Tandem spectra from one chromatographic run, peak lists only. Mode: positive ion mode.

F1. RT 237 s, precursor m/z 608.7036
over 50% at m/z 133.0844; 180.1019; 303.1695.
10 to 50% at m/z 89.0608; 124.0796; 155.0987; 164.0671; 177.1116; 199.1276; 484.2372.
up to 10% at m/z 81.0580; 102.0576; 111.0739; 134.0921; 165.0719; 166.0918; 181.0946; 188.1085; 189.1028; 218.0933; 229.8067; 259.0842; 283.1761; 287.1371; 292.1293; 301.1586; 304.1713; 323.8417; 333.1362; 345.8653; 407.1800; 409.1669; 575.7833; 580.3254; 606.2108; 606.3934.

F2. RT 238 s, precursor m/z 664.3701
over 50% at m/z 231.1093; 249.1221; 343.1640; 356.1921; 398.2122; 646.3637.
10 to 50% at m/z 89.0595; 207.1139; 216.1013; 232.1208; 233.1278; 250.1256; 303.1711; 315.1718; 316.1692; 344.1703; 345.1879; 354.1782; 374.1995; 381.1839; 382.1523; 396.1924; 397.2017; 399.2101; 468.2571; 504.2505; 521.2729; 522.2811; 523.3015; 539.2818; 591.3123; 592.3145; 644.3443; 647.3691; 648.3684; 664.3605.

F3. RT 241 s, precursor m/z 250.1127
over 50% at m/z 182.0497; 250.1137.
10 to 50% at m/z 117.0639; 134.0450; 155.0914; 156.0816; 165.0251; 239.0655.
up to 10% at m/z 87.0795; 148.1203; 162.1007; 167.0160; 184.0429; 190.1121; 194.0474; 220.8072; 233.1529.

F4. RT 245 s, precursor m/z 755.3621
over 50% at m/z 268.1328; 343.1655.
10 to 50% at m/z 89.0590; 221.1385; 269.1374; 280.1313; 301.1539; 344.1689; 393.2155; 403.2000; 443.1950; 445.2054; 467.2402; 591.3199; 592.3165; 630.2777; 755.3718.
up to 10% at m/z 87.0453; 251.1455; 270.1530; 281.1368; 324.1314; 326.1707; 375.0963; 394.2109; 404.1995; 421.2300; 449.2293; 455.1897; 466.2358; 476.2242; 499.1042; 526.9751; 568.2803; 594.2504; 638.2676.

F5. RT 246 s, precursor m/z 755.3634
over 50% at m/z 268.1328; 343.1662.
10 to 50% at m/z 133.0846; 269.1351; 280.1328; 301.1529; 344.1718; 393.2159; 403.2036; 568.2886; 591.3151; 592.3286; 752.4099; 755.3606.
up to 10% at m/z 177.1107; 199.1272; 208.1058; 221.1319; 245.1525; 273.1644; 321.7607; 345.1719; 371.1406; 394.2167; 443.2005; 443.2739; 465.1986; 505.1893; 505.6657; 569.2957; 594.2521; 630.2877; 693.3469; 738.3691; 753.3758; 753.4120.

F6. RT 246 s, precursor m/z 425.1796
over 50% at m/z 425.1736.
10 to 50% at m/z 117.0903; 121.0644; 283.1539; 285.3147; 305.1395; 341.2590; 348.0918; 365.1512; 365.1681; 366.1581; 367.1825; 391.1835; 406.2748; 419.2159; 423.1795.
up to 10% at m/z 99.9970; 149.0661; 185.1141; 198.0251; 199.0290; 222.1227; 223.1055; 223.1339; 229.1375; 245.1285; 251.1340; 275.0925; 289.0223; 306.1345; 310.8632; 323.1384; 380.7048; 392.1365; 411.1722; 423.2358.

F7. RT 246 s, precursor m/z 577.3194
over 50% at m/z 89.0600; 124.0798; 133.0866; 221.1375; 577.3146.
10 to 50% at m/z 87.0432; 102.0683; 134.0913; 146.0944; 166.0884; 168.1042; 175.0987; 177.1134; 181.0470; 187.1457; 191.1203; 195.0874; 199.1210; 200.1450; 214.0829; 236.1559; 238.1545; 243.1005; 276.1546; 294.1317; 394.2138; 441.3832; 513.2697; 539.3050; 575.3367.
up to 10% at m/z 137.0562; 155.0948; 260.1584; 315.1007; 358.9445; 528.9735.

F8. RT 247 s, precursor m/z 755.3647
over 50% at m/z 268.1322; 301.1566; 343.1633.
10 to 50% at m/z 93.0673; 124.0787; 133.0853; 164.0752; 178.0721; 219.1286; 261.1633; 269.1373; 280.1305; 301.0422; 344.1715; 345.1672; 362.1906; 394.2194; 403.2050; 443.1853; 446.2220; 465.2022; 467.2416; 469.2639; 568.2794; 591.3139; 592.3228; 630.2764; 641.2033; 755.3535.
up to 10% at m/z 89.0653; 89.9713; 161.8478; 209.0822; 318.2123; 324.2116; 431.1908.

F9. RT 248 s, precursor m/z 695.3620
over 50% at m/z 280.1170.
10 to 50% at m/z 177.1136; 208.0955; 280.0782; 281.1215; 301.1537; 343.1657; 405.2034; 693.3264; 693.3559.
up to 10% at m/z 136.0734; 180.1022; 192.0974; 236.0892; 252.1197; 253.1285; 264.1210; 282.1229; 325.1584; 344.1691; 367.1657; 381.1861; 383.1566; 387.1888; 399.1448; 407.2215; 412.1664; 427.1895; 498.2636; 550.2581; 552.2713; 571.2709; 661.3685; 675.3325; 677.3696; 695.3584.

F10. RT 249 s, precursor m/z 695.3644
over 50% at m/z 280.1175.
10 to 50% at m/z 252.1201; 281.1228; 343.1631; 405.2009; 407.2178; 695.3625.
up to 10% at m/z 87.0435; 89.0600; 119.0907; 133.0874; 162.0912; 166.0831; 208.0967; 263.1169; 264.1201; 280.0833; 282.1326; 301.1551; 303.1787; 309.1185; 315.0525; 315.1442; 327.1631; 387.1908; 389.2015; 406.1983; 427.1868; 468.2118; 541.0200; 570.2856; 591.3157; 613.2844; 677.3698; 693.3322; 693.4338.

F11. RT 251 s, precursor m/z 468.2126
over 50% at m/z 468.2172.
10 to 50% at m/z 95.0472; 152.0632; 153.0395; 177.0501; 177.1165; 191.0685; 201.0868; 305.1177; 318.2424; 343.1261; 408.1972.
up to 10% at m/z 101.0652; 115.0732; 123.0779; 133.0836; 135.0936; 136.0723; 140.0717; 144.0813; 146.0892; 164.0749; 214.1258; 216.1266; 217.1550; 233.0317; 265.2023; 299.1387; 301.2541; 330.1479; 336.2967; 354.2285; 354.6823; 391.1663; 405.2240; 466.3391.

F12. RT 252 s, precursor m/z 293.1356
over 50% at m/z 293.1377.
10 to 50% at m/z 115.0541; 129.1010; 203.0849; 215.1613; 233.1163; 261.1636; 266.0239; 277.2150; 291.2745.
up to 10% at m/z 83.0101; 84.0779; 99.0835; 151.1112; 169.0021; 187.8797; 203.1436; 233.0908; 241.1879; 251.1284; 252.1608; 270.1498; 272.2051; 275.1364.

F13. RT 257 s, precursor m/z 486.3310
over 50% at m/z 143.1061.
10 to 50% at m/z 89.0581; 144.1106; 357.2805; 469.3056; 470.2996; 486.3297.
up to 10% at m/z 95.0868; 117.0882; 175.0929; 176.0941; 179.1187; 187.0211; 187.1456; 195.1322; 222.0603; 229.1411; 238.0862; 261.1296; 267.2129; 273.0989; 273.2314; 275.1773; 287.1897; 315.2169; 327.2395; 331.1288; 333.0150; 353.2801; 373.1717; 380.0993; 418.7093; 425.3417; 465.2292; 472.3431; 484.2485.

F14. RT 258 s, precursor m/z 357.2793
over 50% at m/z 357.2755.
10 to 50% at m/z 119.0873; 121.0985; 133.0955; 137.0936; 159.1166; 161.1316; 177.0980; 183.1031; 208.1205; 215.1752; 221.1485; 235.1339; 235.1655; 261.1913; 301.1524; 355.2433.
up to 10% at m/z 98.9724; 109.0944; 115.0557; 122.0663; 123.1159; 138.0913; 145.0918; 150.9694; 163.1505; 164.1107; 195.1419; 211.0640; 211.1403; 240.8227; 244.1861; 263.1951; 281.2029; 313.0190; 317.2122.

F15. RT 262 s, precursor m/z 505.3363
over 50% at m/z 505.3353.
up to 10% at m/z 87.0429; 89.0589; 97.0685; 102.0662; 111.0804; 119.0918; 133.0785; 154.1300; 159.1113; 163.1537; 184.0722; 199.1392; 204.1478; 205.1919; 255.0299; 256.9602; 258.1013; 262.1882; 277.1100; 291.0049; 299.1320; 301.1504; 309.1926; 340.1757; 356.2691; 365.2662; 371.2146; 373.7338; 414.6670; 430.2434; 451.3423; 452.3108; 469.3253; 502.3865; 503.3055.

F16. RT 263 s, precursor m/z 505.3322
over 50% at m/z 505.3331.
10 to 50% at m/z 133.0883.
up to 10% at m/z 89.0606; 116.0694; 159.1169; 170.1000; 173.1360; 179.0803; 187.1481; 204.0724; 215.1238; 221.1904; 243.9805; 253.1505; 263.1362; 271.1400; 292.1049; 297.2237; 324.2271; 325.1892; 333.1080; 355.0833; 383.7021; 397.1111; 402.2338; 409.2776; 421.2520; 425.2609; 447.2048; 450.1679; 467.2680; 471.3148; 483.1778; 486.3101; 503.2606; 503.3316.

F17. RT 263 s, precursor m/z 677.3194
over 50% at m/z 192.1028; 677.3189.
10 to 50% at m/z 124.0737; 137.0599; 150.0921; 177.1140; 203.0942; 204.1026; 243.1537; 277.0485; 289.1484; 301.1548; 313.1481; 315.1697; 316.1689; 317.1826; 324.1428; 327.1675; 367.1714; 383.1548; 387.1522; 388.1570; 389.1631; 429.1602; 464.2152; 465.2177; 480.2576; 482.2701; 491.2395; 516.2080; 534.2169; 586.2525; 589.2949; 615.3248; 675.2026; 675.3292.

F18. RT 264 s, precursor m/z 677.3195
over 50% at m/z 204.1024; 301.1551; 677.3218.
10 to 50% at m/z 80.0549; 117.0895; 124.0740; 192.1031; 213.1005; 264.0838; 298.1851; 302.1458; 313.1510; 315.1727; 316.1775; 317.1859; 323.1400; 326.1359; 327.1727; 341.1517; 387.1546; 389.1703; 390.1689; 516.2206; 534.2191; 552.2422.
up to 10% at m/z 160.0731; 160.1308; 267.1649; 287.1346; 289.1452; 347.1920; 443.1888; 485.2710; 491.9845; 586.3378; 674.3851.

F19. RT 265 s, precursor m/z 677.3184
over 50% at m/z 301.1550; 677.3226.
10 to 50% at m/z 124.0769; 133.0842; 174.0902; 192.1005; 204.0997; 264.0898; 302.1649; 313.1557; 315.1693; 316.1753; 327.1722; 387.1544; 389.1666; 464.2227; 465.2239; 534.2159; 553.2263; 675.2259.
up to 10% at m/z 199.1273; 251.1598; 255.1466; 273.1535; 301.0552; 303.1709; 303.7187; 355.1599; 409.2858; 491.2437; 534.1136; 552.2177; 616.3234; 618.1937; 645.2372; 674.4360.

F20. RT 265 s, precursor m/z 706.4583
over 50% at m/z 143.1059; 706.4615.
10 to 50% at m/z 89.0603; 145.1040; 177.1132; 507.2398; 689.4209; 704.4678.
up to 10% at m/z 80.0515; 99.0797; 117.0899; 141.9012; 170.1078; 176.1099; 178.0518; 178.0884; 188.1039; 207.0992; 223.1556; 233.0882; 237.1413; 251.0732; 272.0682; 285.1509; 325.1299; 347.6729; 387.1712; 455.9565; 483.7763; 525.2006; 573.9900; 591.2141; 686.4352; 703.2246; 703.3298; 704.3441.

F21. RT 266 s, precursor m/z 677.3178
over 50% at m/z 301.1546; 677.3178.
10 to 50% at m/z 192.1021; 243.1497; 255.1498; 315.1699; 317.1912; 327.1680; 387.1573; 389.1734; 464.2173; 552.2376.
up to 10% at m/z 89.0592; 119.0891; 124.0807; 133.0847; 143.1037; 178.0867; 204.1017; 264.0892; 273.1588; 289.1546; 299.1328; 302.1591; 309.1888; 313.1545; 316.1752; 328.1753; 465.2312; 480.2509; 492.2519; 616.3258; 674.4259; 675.2294; 675.3108; 675.3970.

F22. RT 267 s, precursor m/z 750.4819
over 50% at m/z 143.1060; 750.4893.
10 to 50% at m/z 89.0588; 113.9539; 139.1100; 177.1093; 202.1184; 232.1355; 268.1312; 275.1186; 280.1298; 301.1538; 337.1661; 343.1671; 349.2043; 353.2255; 355.2394; 400.1615; 429.1058; 450.8662; 464.2292; 465.2062; 466.2364; 584.2791; 634.5807; 654.4604; 671.4305; 677.2456; 680.7798; 731.4237; 744.8896; 745.7244; 747.2711; 747.3430; 748.3975; 748.9187.

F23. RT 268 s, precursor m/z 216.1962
over 50% at m/z 174.1872; 216.1937.
10 to 50% at m/z 156.1736.
up to 10% at m/z 85.0666; 87.0424; 131.0852; 134.9647; 139.1212; 140.1214; 151.1491; 155.9747; 157.1784; 175.1915; 190.9765; 192.9749.

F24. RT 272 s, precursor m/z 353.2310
over 50% at m/z 353.2286.
10 to 50% at m/z 235.1324; 335.2115.
up to 10% at m/z 119.0454; 123.1231; 131.0833; 133.1011; 138.1168; 162.0238; 162.0678; 175.1481; 177.1008; 193.1247; 199.0724; 211.1273; 221.0979; 227.1965; 235.1871; 253.1367; 293.1331; 311.0694; 351.1654.

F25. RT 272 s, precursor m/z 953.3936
over 50% at m/z 953.3948.
10 to 50% at m/z 277.2004; 311.2135; 386.0890; 439.2341; 443.3488; 537.6371; 713.3896; 950.4468; 951.4718.
up to 10% at m/z 83.0522; 91.0620; 133.0515; 135.1171; 173.1331; 260.2119; 355.2374; 369.1987; 377.1728; 381.1205; 412.1156; 439.1591; 517.2921; 518.7844; 551.3171; 561.2729; 565.1169; 570.0301; 621.7583; 732.0498; 896.3098; 915.2722; 929.8154; 949.4435; 950.0040; 951.5414.

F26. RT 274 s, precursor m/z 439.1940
over 50% at m/z 439.1985.
10 to 50% at m/z 157.1247; 379.1736.
up to 10% at m/z 83.0852; 87.0441; 91.0515; 93.0317; 95.0902; 125.0297; 133.0870; 141.0532; 143.1077; 149.1319; 161.1380; 199.0864; 204.0731; 250.1421; 257.1488; 260.1204; 279.2086; 283.1100; 303.1935; 311.6661; 336.1540; 355.2034; 361.1698; 379.2205; 398.6928; 405.2880; 407.2173; 411.1737; 417.7654; 421.2594; 429.7167; 430.2308; 437.2206.

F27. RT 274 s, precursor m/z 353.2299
over 50% at m/z 353.2332.
10 to 50% at m/z 136.1228; 200.1083; 229.1706; 313.3108; 335.2356.
up to 10% at m/z 79.0508; 95.0830; 97.0985; 113.0600; 145.0611; 164.0674; 193.0272; 194.9824; 207.1519; 229.9211; 231.1325; 247.2056; 249.0371; 254.0816; 263.2506; 271.1617; 277.1072; 281.1625; 281.1818; 290.1620; 295.1128; 307.1856; 311.0908; 329.0997; 333.7013; 335.1727; 351.1713; 351.2181; 351.2874.

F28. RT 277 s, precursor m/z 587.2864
over 50% at m/z 299.1394; 587.2891.
10 to 50% at m/z 300.1446.
up to 10% at m/z 137.0608; 155.1028; 156.0771; 195.0898; 216.0888; 225.1431; 226.1841; 239.1229; 240.1208; 243.1299; 253.1339; 255.1501; 256.1178; 269.1243; 271.1457; 273.1263; 282.1266; 282.1508; 291.2087; 297.1224; 301.1522; 318.1686; 319.0835; 368.7104; 415.2093; 467.2483; 496.2518; 534.8456; 551.3040; 567.3170; 570.3240; 578.3180; 585.2642.

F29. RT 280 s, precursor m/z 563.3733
over 50% at m/z 563.3740.
10 to 50% at m/z 561.3238.
up to 10% at m/z 81.0342; 89.0580; 123.0061; 133.0895; 134.0632; 145.1071; 171.1389; 177.1111; 211.1471; 226.1355; 266.1728; 284.1590; 287.1751; 289.1577; 303.0797; 348.2057; 401.7140; 423.1454; 430.2316; 433.6744; 441.2955; 445.2367; 446.7571; 482.3021; 512.9977; 518.9668; 521.3377; 535.7953; 545.2753; 545.7983; 546.2778; 560.2487; 560.4218; 560.6317.

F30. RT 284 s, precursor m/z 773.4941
over 50% at m/z 387.2532.
10 to 50% at m/z 323.2393; 369.2410; 370.2421; 388.2553; 513.0427.
up to 10% at m/z 93.0713; 133.0883; 137.0967; 159.1112; 161.1212; 177.1337; 179.1216; 209.1347; 245.1978; 265.8512; 275.1584; 291.2072; 293.1019; 298.9325; 308.0891; 309.6865; 324.2452; 325.1548; 351.1501; 363.1841; 384.1735; 385.1583; 387.2086; 390.0812; 406.2095; 465.1737; 474.2733; 507.2897; 566.6291; 740.4672.

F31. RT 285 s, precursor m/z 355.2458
over 50% at m/z 355.2473.
10 to 50% at m/z 147.1205; 197.1194.
up to 10% at m/z 116.0698; 125.0746; 146.1072; 147.0786; 172.0135; 173.0226; 175.1064; 184.8736; 207.0544; 234.1481; 235.0746; 236.1650; 237.1018; 237.1467; 243.1683; 253.1087; 255.1384; 277.2647; 310.0931; 325.1106; 337.2437; 338.2237; 353.1674; 353.2173.

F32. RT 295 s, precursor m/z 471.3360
over 50% at m/z 171.1379.
10 to 50% at m/z 453.3068.
up to 10% at m/z 89.0596; 133.0854; 172.1410; 454.3112; 471.3343.

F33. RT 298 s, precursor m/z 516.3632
over 50% at m/z 171.1381.
10 to 50% at m/z 172.1417; 497.3320; 514.3597.
up to 10% at m/z 89.0595; 133.0853; 498.3366.

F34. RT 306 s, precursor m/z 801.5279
over 50% at m/z 411.2508; 413.2659.
10 to 50% at m/z 391.2842; 412.2553; 414.2699.
up to 10% at m/z 309.2575; 355.2616; 371.2554; 372.2629; 373.2714; 374.2767; 392.2865; 406.2931; 408.3103; 409.3136; 799.5143; 801.5277.

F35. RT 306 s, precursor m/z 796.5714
over 50% at m/z 411.2508.
10 to 50% at m/z 325.2524; 371.2586; 373.2719; 389.2690; 391.2825; 406.2955; 407.2991; 412.2538; 413.2654.
up to 10% at m/z 309.2581; 326.2563; 353.2479; 354.2508; 355.2614; 372.2615; 374.2798; 390.2731; 392.2859; 408.3080; 409.3120.

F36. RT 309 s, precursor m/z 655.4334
over 50% at m/z 371.2572; 389.2690.
10 to 50% at m/z 147.1157; 307.2426; 325.2521; 326.2573; 353.2466; 372.2628; 390.2720; 655.4365.
up to 10% at m/z 98.9836; 133.1019; 145.1028; 148.1210; 165.1287; 183.1215; 197.1362; 200.1529; 211.1467; 213.1641; 229.1597; 245.1501; 267.1703; 295.2043; 335.2390; 354.2519; 371.1994; 372.2160; 652.8839.

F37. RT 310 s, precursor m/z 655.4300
over 50% at m/z 325.2507; 371.2590; 389.2674.
10 to 50% at m/z 98.9841; 149.1316; 326.2562; 335.2393; 353.2502; 372.2623; 390.2719; 653.2817; 655.4252.
up to 10% at m/z 133.0989; 145.0988; 147.1194; 171.1150; 197.1289; 199.1429; 200.1556; 213.1662; 229.1467; 242.1825; 245.1593; 252.0909; 253.2154; 256.1786; 266.1931; 267.1750; 293.1930; 307.2318; 337.2538; 354.2567; 357.1534; 373.2767; 391.2808; 652.4030.

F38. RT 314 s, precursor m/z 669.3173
over 50% at m/z 357.1493.
10 to 50% at m/z 358.1613; 489.3312; 571.3491; 589.3651; 669.3146.
up to 10% at m/z 86.0972; 89.0603; 133.0871; 134.0902; 137.1299; 154.9905; 169.1448; 181.0482; 191.1537; 221.1585; 229.1303; 247.1271; 300.1750; 309.0070; 322.8826; 343.1310; 359.1528; 451.2435; 490.3432; 493.2588; 503.2668; 533.2746; 546.3248; 552.2571; 571.4205; 572.3587; 579.3557; 622.0342; 649.4504; 667.3364.

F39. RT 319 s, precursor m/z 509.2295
over 50% at m/z 389.2002; 449.2160.
10 to 50% at m/z 89.0590; 124.0818; 127.0820; 133.0941; 141.1626; 151.1595; 157.0271; 165.0923; 181.1520; 185.1508; 187.1495; 189.1668; 207.0540; 211.1471; 221.1353; 229.1572; 249.1915; 254.9383; 263.1680; 265.1758; 286.2075; 295.0522; 309.2377; 324.2577; 329.1680; 337.2753; 341.1831; 358.3031; 374.3068; 391.2115; 419.2322; 481.8158; 506.3729; 507.0856.

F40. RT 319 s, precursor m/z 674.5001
over 50% at m/z 117.0881; 175.1312; 219.1316; 357.1534; 359.1396; 377.2365; 657.4783; 671.3280.
10 to 50% at m/z 131.0647; 160.0914; 171.1135; 197.1508; 241.1466; 242.1333; 244.1429; 299.2308; 315.1619; 319.1382; 327.1367; 337.2389; 357.2968; 373.2762; 376.1779; 415.2716; 429.1263; 459.2811; 463.2718; 495.2656; 520.2686; 552.2920; 577.3892; 642.9030; 659.4985; 662.2823; 671.4267; 672.3999.

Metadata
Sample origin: Homo sapiens
MS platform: maXis impact HD
Material: stool (fecal swab)
Extract: 90% ethanol-water
Method: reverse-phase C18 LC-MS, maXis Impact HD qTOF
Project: American Gut Phase 1 - Metabolomics
